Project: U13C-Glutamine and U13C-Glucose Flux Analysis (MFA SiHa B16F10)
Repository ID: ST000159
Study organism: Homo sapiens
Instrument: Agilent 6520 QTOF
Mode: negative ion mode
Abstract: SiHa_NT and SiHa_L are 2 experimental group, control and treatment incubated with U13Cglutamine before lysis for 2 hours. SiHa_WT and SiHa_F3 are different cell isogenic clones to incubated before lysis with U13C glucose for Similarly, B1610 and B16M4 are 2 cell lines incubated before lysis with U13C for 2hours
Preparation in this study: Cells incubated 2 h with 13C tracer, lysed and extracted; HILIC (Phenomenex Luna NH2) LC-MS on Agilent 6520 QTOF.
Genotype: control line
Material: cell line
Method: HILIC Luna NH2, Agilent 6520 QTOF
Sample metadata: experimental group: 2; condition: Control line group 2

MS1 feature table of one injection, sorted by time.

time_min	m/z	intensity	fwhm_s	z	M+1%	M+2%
31.10	255.236	2.1e3	6	-	-	-
31.10	293.897	1.4e3	14	-	-	-
31.10	214.920	1.4e3	10	-	-	-
31.11	271.105	3.4e3	5	-	-	-
31.11	247.051	2.6e3	6	-	-	-
31.11	156.953	2.5e3	4	-	-	-
31.11	285.052	1.8e3	5	-	-	-
31.13	174.961	3.7e3	14	-	-	-
31.13	155.952	2.9e3	6	-	-	-
31.13	417.078	1.8e3	18	1	29	-
31.13	157.128	1.2e3	7	-	-	-
31.13	318.155	1.2e3	14	-	-	-
31.15	475.848	2.6e3	10	-	-	-
31.15	208.077	2.4e3	10	-	-	-
31.15	233.052	1.8e3	12	-	-	-
31.15	476.847	1.6e3	9	-	-	-
31.15	274.888	1.4e3	11	-	-	-
31.16	338.903	2.5e3	13	1	20	-
31.16	412.833	1.7e3	8	-	-	-
31.16	294.900	1.2e3	10	-	-	-
31.18	210.938	2.7e3	6	-	-	-
31.18	235.188	1.9e3	7	-	-	-
31.18	398.871	1.9e3	9	1	34	-
31.18	285.054	1.7e3	6	-	-	-
31.18	436.977	1.3e3	9	-	-	-
31.18	443.139	1.1e3	11	-	-	-
31.18	326.043	1.1e3	6	-	-	-
31.18	518.850	1.0e3	91	-	-	-
31.20	392.300	1.8e3	10	-	-	-
31.20	389.315	1.1e3	12	-	-	-
31.21	289.064	2.3e3	17	-	-	-
31.21	249.039	1.5e3	9	-	-	-
31.25	174.065	1.7e3	13	-	-	-
31.25	266.154	1.3e3	12	-	-	-
31.26	414.873	2.3e3	83	-	-	-
31.28	412.825	1.4e3	75	-	-	-
31.30	397.864	2.7e3	91	-	-	-
31.31	233.923	2.2e3	45	-	-	-
31.31	274.880	1.5e3	53	-	-	-
31.31	851.618	1.4e3	135	1	52	47
31.31	318.887	1.1e3	19	-	-	-
31.31	214.915	1.1e3	39	-	-	-
31.33	294.889	1.2e3	22	-	-	-
31.33	463.324	1.1e3	15	-	-	-
31.35	465.155	1.4e3	11	-	-	-
31.35	409.241	1.3e3	29	-	-	-
31.36	326.029	1.1e3	9	-	-	-
31.36	209.069	1.0e3	10	-	-	-
31.38	247.044	3.8e3	30	-	-	-
31.40	395.868	2.3e3	102	-	-	-
31.40	389.308	1.5e3	147	-	-	-
31.40	157.124	1.2e3	7	-	-	-
31.40	134.971	1.1e3	8	-	-	-
31.41	173.076	1.1e3	146	-	-	-
31.41	209.936	1.0e3	19	-	-	-
31.43	874.659	1.0e3	60	-	-	-
31.46	475.841	2.5e3	80	-	-	-
31.50	338.896	2.7e3	96	-	-	-
31.51	370.868	1.6e3	91	-	-	-
31.51	270.884	1.1e3	18	-	-	-
31.53	289.061	1.9e3	11	-	-	-
31.53	171.136	1.1e3	11	-	-	-
31.55	310.901	2.3e3	135	-	-	-
31.55	293.891	1.3e3	32	-	-	-
31.55	254.906	1.1e3	34	-	-	-
31.56	872.678	1.0e3	54	-	-	-
31.56	821.598	1.0e3	18	-	-	-
31.58	442.133	1.0e3	37	-	-	-
31.60	275.106	2.0e3	86	-	-	-
31.60	356.995	2.0e3	56	-	-	-
31.60	266.150	1.5e3	40	-	-	-
31.60	192.069	1.4e3	141	-	-	-
31.61	465.155	1.4e3	14	-	-	-
31.61	257.925	1.0e3	28	-	-	-
31.63	208.071	2.4e3	28	-	-	-
31.63	253.019	1.8e3	32	-	-	-
31.65	235.181	1.9e3	38	-	-	-
31.65	274.883	1.2e3	8	-	-	-
31.65	171.138	1.1e3	48	-	-	-
31.75	728.558	1.5e3	55	-	-	-
31.76	326.030	1.2e3	44	-	-	-
31.76	209.069	1.0e3	9	-	-	-
31.78	293.893	1.1e3	10	-	-	-
31.80	406.160	1.7e3	9	-	-	-
31.81	880.021	1.9e3	112	-	-	-
31.81	138.938	1.1e3	49	-	-	-
31.83	312.904	1.2e3	38	-	-	-
31.86	233.044	1.7e3	13	-	-	-
31.86	409.241	1.2e3	30	-	-	-
31.86	270.880	1.0e3	28	-	-	-
31.90	722.514	1.2e3	21	-	-	-
31.93	728.559	1.5e3	33	-	-	-
31.93	358.877	1.1e3	38	-	-	-
31.98	270.884	1.1e3	25	-	-	-
32.00	233.925	1.5e3	13	-	-	-
32.01	195.033	1.0e3	56	-	-	-
32.03	465.149	1.4e3	13	-	-	-
32.03	435.083	1.2e3	32	-	-	-
32.03	261.058	1.1e3	31	-	-	-
32.03	312.906	1.1e3	5	-	-	-
32.05	194.937	2.9e3	78	-	-	-
32.08	266.150	1.4e3	62	-	-	-
32.10	332.269	1.5e3	83	-	-	-
32.10	435.085	1.2e3	6	-	-	-
32.10	871.687	1.0e3	68	-	-	-
32.13	275.108	1.9e3	10	-	-	-
32.13	414.876	1.8e3	15	-	-	-
32.16	249.029	2.4e3	9	-	-	-
32.16	233.924	1.9e3	141	-	-	-
32.16	293.890	1.4e3	62	-	-	-
32.16	209.068	1.2e3	28	-	-	-
32.16	294.891	1.1e3	10	-	-	-
32.18	210.929	3.2e3	123	1	11	-
32.18	253.018	2.1e3	46	-	-	-
32.18	440.868	1.0e3	11	-	-	-
32.20	234.922	2.0e3	67	-	-	-
32.20	235.181	1.6e3	27	-	-	-
32.23	465.164	1.7e3	7	-	-	-
32.23	291.101	1.2e3	14	-	-	-
32.25	270.881	1.0e3	24	-	-	-
32.26	233.046	2.2e3	123	-	-	-
32.28	325.029	1.8e3	96	-	-	-
32.30	249.032	1.5e3	8	-	-	-
32.30	778.573	1.2e3	94	-	-	-
32.30	274.878	1.1e3	18	-	-	-
32.30	214.916	1.0e3	11	-	-	-
32.35	326.032	1.3e3	31	-	-	-
32.36	440.873	1.2e3	91	-	-	-
32.41	214.913	1.1e3	9	-	-	-
32.43	356.994	1.7e3	98	1	39	-
32.43	209.065	1.2e3	19	-	-	-
32.43	318.147	1.1e3	83	-	-	-
32.45	176.982	1.3e3	37	-	-	-
32.51	186.973	1.8e3	161	-	-	-
32.51	465.155	1.7e3	13	-	-	-
32.55	234.920	1.4e3	12	-	-	-
32.55	691.977	1.0e3	13	-	-	-
32.56	412.824	1.2e3	57	-	-	-
32.58	272.101	1.1e3	92	-	-	-
32.58	293.892	1.0e3	15	-	-	-
32.61	289.059	2.5e3	62	-	-	-
32.66	475.841	1.8e3	85	-	-	-
32.66	253.016	1.5e3	8	-	-	-
32.66	291.100	1.1e3	18	-	-	-
32.66	334.143	1.1e3	47	-	-	-
32.66	318.887	1.1e3	26	-	-	-
32.70	177.043	1.6e3	13	-	-	-
32.71	254.907	1.0e3	12	-	-	-
32.73	332.267	1.2e3	12	-	-	-
32.75	289.057	2.3e3	9	1	30	-
32.76	209.069	1.0e3	25	-	-	-
32.80	275.105	1.9e3	6	-	-	-
32.85	211.077	2.3e3	196	-	-	-
32.85	367.243	1.5e3	182	-	-	-
32.85	274.878	1.2e3	14	-	-	-
32.86	209.067	1.1e3	16	-	-	-
32.88	435.083	1.4e3	76	-	-	-
32.90	465.152	1.5e3	12	-	-	-
32.96	234.922	1.5e3	31	-	-	-
32.96	443.129	1.3e3	55	-	-	-
33.00	436.970	1.4e3	123	-	-	-
33.00	473.844	1.1e3	82	-	-	-
33.01	253.018	1.9e3	44	-	-	-
33.03	227.201	2.4e3	202	-	-	-
33.03	465.158	1.7e3	15	-	-	-
33.03	326.032	1.3e3	33	-	-	-
33.05	176.982	1.4e3	37	-	-	-
33.05	312.984	1.0e3	22	-	-	-
33.08	194.937	2.7e3	39	-	-	-
33.13	234.924	1.5e3	7	-	-	-
33.15	274.881	1.3e3	13	-	-	-
33.15	270.883	1.1e3	9	-	-	-
33.18	766.539	1.1e3	45	-	-	-
33.18	199.168	1.0e3	43	-	-	-
33.20	212.077	1.0e3	29	-	-	-
33.21	266.152	1.4e3	49	-	-	-
33.23	233.926	1.5e3	9	-	-	-
33.25	150.936	1.1e3	45	-	-	-
33.26	334.143	1.2e3	38	-	-	-
33.35	202.054	1.1e3	28	-	-	-
33.40	325.030	1.6e3	51	-	-	-
33.41	465.156	1.5e3	9	-	-	-
33.46	210.927	3.1e3	16	-	-	-
33.46	409.243	1.1e3	14	-	-	-
33.53	209.070	1.2e3	26	-	-	-
33.53	254.905	1.1e3	65	-	-	-
33.63	332.270	1.4e3	62	-	-	-
33.63	272.100	1.0e3	11	-	-	-
33.68	264.007	1.0e3	25	-	-	-
33.71	270.881	1.1e3	29	-	-	-
33.76	249.032	2.4e3	35	-	-	-
33.76	209.066	1.1e3	7	-	-	-
33.76	254.909	1.1e3	14	-	-	-
33.78	465.159	1.8e3	26	-	-	-
33.80	414.871	1.0e3	7	-	-	-
33.85	177.041	2.1e3	104	-	-	-
33.85	234.922	1.7e3	83	-	-	-
33.86	176.981	1.1e3	36	-	-	-
33.90	233.046	2.3e3	58	-	-	-
33.91	880.020	4.1e3	4	1	25	-
